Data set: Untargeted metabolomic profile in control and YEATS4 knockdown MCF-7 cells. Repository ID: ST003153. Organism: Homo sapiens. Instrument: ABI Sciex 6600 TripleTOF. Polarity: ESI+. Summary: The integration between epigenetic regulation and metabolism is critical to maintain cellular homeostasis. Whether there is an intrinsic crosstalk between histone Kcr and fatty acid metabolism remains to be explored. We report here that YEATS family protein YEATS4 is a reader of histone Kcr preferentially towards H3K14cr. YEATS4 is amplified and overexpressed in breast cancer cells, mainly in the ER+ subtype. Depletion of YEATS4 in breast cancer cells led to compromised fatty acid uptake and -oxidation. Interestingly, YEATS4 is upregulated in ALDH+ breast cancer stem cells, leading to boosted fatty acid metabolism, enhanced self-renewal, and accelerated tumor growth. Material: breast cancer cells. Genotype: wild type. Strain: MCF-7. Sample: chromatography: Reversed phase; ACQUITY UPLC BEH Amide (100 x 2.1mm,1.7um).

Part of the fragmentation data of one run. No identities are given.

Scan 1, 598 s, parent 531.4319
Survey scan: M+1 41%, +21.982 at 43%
57.0722 95
58.9960 63
64.0289 63
71.0866 194
73.0323 164
85.1001 158
97.1030 95
99.1173 125
105.0045 999
111.1223 125
113.1417 95
123.0124 382
169.2087 95
345.2234 268

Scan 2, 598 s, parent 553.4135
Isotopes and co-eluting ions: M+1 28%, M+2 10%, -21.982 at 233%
49.9170 67
156.0353 67
158.1225 67
159.8556 67
161.8036 67
193.2026 127
224.0713 127
263.2071 194
313.1931 999
330.9165 127
345.2312 127
356.0839 127
369.6509 194
553.4120 811

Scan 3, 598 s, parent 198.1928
41.0396 666
44.0495 666
52.9893 666
56.0502 999
56.9311 666
72.0890 666
81.0691 666
83.0922 666
93.0728 666
97.0795 333
98.9634 333
134.0335 666
170.0635 999
198.1902 666

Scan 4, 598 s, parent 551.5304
48.9368 999
81.8924 999
135.0442 999
149.8913 999
177.0618 999
200.8184 999
221.0919 999
265.8540 999
267.2651 999
279.7452 999
327.3089 999
380.4557 999
400.4597 999
451.6808 999

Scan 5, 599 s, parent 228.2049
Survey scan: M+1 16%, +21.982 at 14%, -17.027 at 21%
41.0387 70
43.0571 70
55.0540 544
67.0574 704
69.0725 190
79.0571 140
81.0716 884
83.0884 340
85.0690 105
93.0715 175
95.0862 999
97.0670 105
109.1049 420
147.1203 105

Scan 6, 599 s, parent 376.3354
44.0448 999
80.9464 999
95.0875 999
102.0503 999
137.8728 500
138.9591 500
139.0916 500
139.9299 500
140.9809 500
147.0351 999
202.0351 999
221.1337 999
319.7357 999
362.9107 999

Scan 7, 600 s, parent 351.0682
59.0619 788
60.0521 98
64.9374 98
69.0737 98
78.9647 98
82.0553 98
85.0729 98
101.0731 450
112.1230 98
119.0867 98
153.0079 155
309.1572 155
315.1711 197
333.1804 999

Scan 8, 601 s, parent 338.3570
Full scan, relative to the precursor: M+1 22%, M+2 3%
55.0551 264
57.0712 611
69.0702 999
71.0866 387
81.0729 388
83.0871 961
95.0876 436
97.1044 765
100.0780 288
109.1049 282
111.1193 449
114.0960 245
121.1042 315
135.1177 318

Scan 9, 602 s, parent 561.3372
98.1152 79
99.0096 79
105.9268 79
108.0388 79
109.1034 79
110.0494 79
130.8812 79
132.8582 79
136.9782 79
371.8809 123
489.3057 247
517.3037 573
534.3250 999
544.2988 123

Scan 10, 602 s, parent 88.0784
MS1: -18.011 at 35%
41.0396 41
42.0359 41
43.0184 999
44.0504 41
45.0343 21
46.0663 139
47.9577 21
55.0426 21
56.0523 41
58.0318 21
60.0478 21
70.0654 41
88.0764 41

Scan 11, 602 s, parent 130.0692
41.0396 358
43.0184 91
44.0140 91
55.0530 46
56.0523 115
57.0701 115
60.0445 46
69.0340 46
70.0654 213
77.0384 119
84.0468 341
103.0565 293
112.0531 46
130.0705 999

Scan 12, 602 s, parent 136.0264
65.0416 131
67.0298 124
77.0384 87
91.0556 110
92.0251 162
93.0607 22
94.0434 101
106.0715 22
109.0124 277
119.0376 999
121.0950 22
136.0259 545

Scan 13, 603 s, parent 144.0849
41.0432 91
42.0369 136
43.0193 91
44.0122 91
56.0502 136
70.0654 136
74.0605 91
77.0409 91
80.1003 91
113.0297 136
115.0558 136
117.0786 136
142.0678 136
144.0850 999

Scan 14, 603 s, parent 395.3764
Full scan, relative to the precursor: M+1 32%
45.0343 666
60.9891 666
69.0352 666
95.0904 666
147.0932 666
151.1519 666
253.2350 999
262.2711 666
299.2574 666
310.3076 666
319.2136 666
343.3020 666
358.9808 666
360.3321 666

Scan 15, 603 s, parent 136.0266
55.0280 21
65.0405 94
67.0299 65
68.9815 21
77.0397 103
82.0413 26
91.0570 83
92.0265 218
93.0607 26
94.0408 59
109.0125 386
119.0393 999
136.0276 497

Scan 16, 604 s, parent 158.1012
41.0405 375
43.0193 348
46.0301 572
56.0502 138
57.0702 276
69.0702 138
70.0701 138
91.0570 138
98.0986 138
99.0572 210
102.0930 210
130.0690 210
143.0746 276
158.1015 999

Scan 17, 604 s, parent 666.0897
73.8767 172
157.0888 90
170.8857 90
177.1873 90
198.1410 90
367.9186 172
430.0562 172
489.7476 172
525.0845 172
564.9777 172
609.6754 172
652.8424 434
653.8375 172
666.0800 999

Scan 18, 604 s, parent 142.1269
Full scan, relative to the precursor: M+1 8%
41.0406 79
42.0342 397
43.0443 79
44.0505 999
55.0541 79
60.0468 79
69.0469 79
70.0678 119
80.0500 79
83.0270 159
86.0610 79
96.0839 79
97.0270 79
100.0529 119

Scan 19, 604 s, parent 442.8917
59.0491 311
151.8664 311
236.1434 311
242.9361 311
302.1113 311
312.9226 466
315.7506 311
340.9264 466
342.9352 311
356.9019 466
375.1353 311
383.2796 311
429.8555 466
430.8584 999

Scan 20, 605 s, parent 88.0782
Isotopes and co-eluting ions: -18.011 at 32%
41.0397 52
42.0342 175
43.0194 999
44.0514 27
46.0663 192
56.0513 86
58.0308 46
60.0446 106
70.0678 20
88.0752 34

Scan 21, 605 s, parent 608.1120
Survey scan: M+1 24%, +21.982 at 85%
89.0646 119
126.0567 79
138.0645 158
145.0347 79
168.0684 158
175.9959 79
186.0812 260
204.0922 999
292.3545 79
309.2911 119
340.9367 79
444.9034 79
562.9156 119
563.9197 237

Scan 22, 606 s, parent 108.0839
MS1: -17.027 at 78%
41.0406 33
42.0342 33
53.0416 66
54.0339 199
65.0406 128
66.0487 85
67.0553 52
80.0513 161
81.0465 914
91.0585 52
92.0536 194
93.0582 999
106.0688 52
108.0829 492

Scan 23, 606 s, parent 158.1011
41.0397 386
42.0378 193
43.0194 193
44.0505 193
46.0282 482
55.0563 193
57.0713 289
71.0903 193
81.0465 193
83.0873 193
99.0588 289
102.0903 193
110.0703 193
158.1017 999

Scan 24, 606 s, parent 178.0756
40.0082 250
44.0542 250
49.9191 250
54.9156 250
56.9482 250
57.9292 250
78.0347 500
89.0103 500
96.0454 500
108.9056 500
120.0567 500
135.1001 749
162.0455 500
163.0506 999

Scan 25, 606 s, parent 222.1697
43.0176 109
45.0316 109
57.0724 109
59.0491 109
87.0443 605
97.0645 55
98.0598 55
99.0168 55
101.0592 109
176.0744 109
179.1159 164
181.1038 109
207.1454 999
222.1721 109

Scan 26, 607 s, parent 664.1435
97.0299 84
136.0688 283
160.0569 42
164.9981 42
232.0923 211
233.1856 84
428.0541 999
444.1156 84
524.0746 475
542.0859 256
551.3491 169
552.3396 310
607.4160 84
608.4208 488

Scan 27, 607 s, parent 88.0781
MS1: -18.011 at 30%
41.0406 29
42.0342 164
43.0194 999
44.0496 50
45.0363 24
46.0664 321
56.0504 89
60.0458 71
70.0691 34
88.0780 53

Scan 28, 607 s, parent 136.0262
53.0416 21
65.0384 219
67.0312 69
77.0399 129
82.0415 30
91.0559 102
92.0254 239
94.0410 116
107.0758 31
109.0142 507
119.0395 999
136.0247 841

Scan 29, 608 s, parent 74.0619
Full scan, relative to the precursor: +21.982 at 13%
41.0289 71
42.0361 999
43.0185 935
44.0506 367
45.0344 37
46.0654 812
52.2432 71
53.9968 71
56.0514 384
57.0353 109
58.0309 391
59.0373 143
65.8604 71
74.0606 272

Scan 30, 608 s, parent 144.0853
41.0415 102
42.0342 35
43.0204 35
70.0691 67
72.0439 67
91.0559 102
98.0641 67
99.0561 67
103.0554 67
113.0315 102
115.0546 67
117.0774 67
128.0561 67
144.0836 999
